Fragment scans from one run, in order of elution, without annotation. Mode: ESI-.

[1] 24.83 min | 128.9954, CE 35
  57.0331 (3.2)
  58.9924 (85.4)
  68.9942 (74.9)
  85.0279 (6.1)
  85.0644 (2.8)
  117.8542 (2.5)
  128.9953 (100.0)

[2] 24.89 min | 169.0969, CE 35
  60.0075 (2.5)
  71.0121 (4.7)
  104.1346 (2.5)
  104.8478 (2.9)
  124.1003 (2.7)
  125.0956 (4.6)
  169.0968 (100.0)

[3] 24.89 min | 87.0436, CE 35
  76.0480 (2.5)
  87.0437 (100.0)

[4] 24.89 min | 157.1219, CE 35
  90.9695 (3.7)
  95.0485 (2.5)
  99.0439 (2.5)
  113.0593 (11.6)
  157.1220 (100.0)

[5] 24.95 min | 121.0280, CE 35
  79.9556 (7.7)
  93.0328 (20.2)
  94.9916 (28.8)
  121.0279 (100.0)

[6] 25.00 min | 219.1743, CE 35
  219.0919 (0.9)
  219.1745 (100.0)
  219.2196 (0.8)
  219.2491 (0.5)
  219.2695 (0.9)

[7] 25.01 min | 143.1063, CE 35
  78.9988 (3.7)
  99.0434 (9.7)
  143.1062 (100.0)

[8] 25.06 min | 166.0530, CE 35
  68.9943 (5.3)
  79.9559 (37.2)
  80.9638 (3.4)
  166.0530 (100.0)

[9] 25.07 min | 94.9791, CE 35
  76.9685 (100.0)
  94.9791 (54.3)

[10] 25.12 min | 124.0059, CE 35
  57.4715 (27.4)
  59.1369 (24.7)
  64.4599 (24.2)
  79.9560 (40.4)
  85.2806 (26.4)
  91.2415 (41.8)
  124.0061 (100.0)

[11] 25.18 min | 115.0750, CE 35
  59.0124 (6.2)
  68.9943 (9.2)
  71.0124 (88.8)
  71.0488 (19.3)
  115.0750 (100.0)

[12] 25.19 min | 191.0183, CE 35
  71.0125 (19.8)
  87.0073 (100.0)
  111.0075 (30.4)
  166.0529 (38.8)

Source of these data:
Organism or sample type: Mus musculus
Acquired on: Thermo Q Exactive Orbitrap
Health: diabetic pregnancy (hyperglycemic)
Genotype: Akita diabetic dam
Time: embryonic day 18
Material: fetal brain
Treatment: 13C-glucose infusion of dam for 3 hours
Run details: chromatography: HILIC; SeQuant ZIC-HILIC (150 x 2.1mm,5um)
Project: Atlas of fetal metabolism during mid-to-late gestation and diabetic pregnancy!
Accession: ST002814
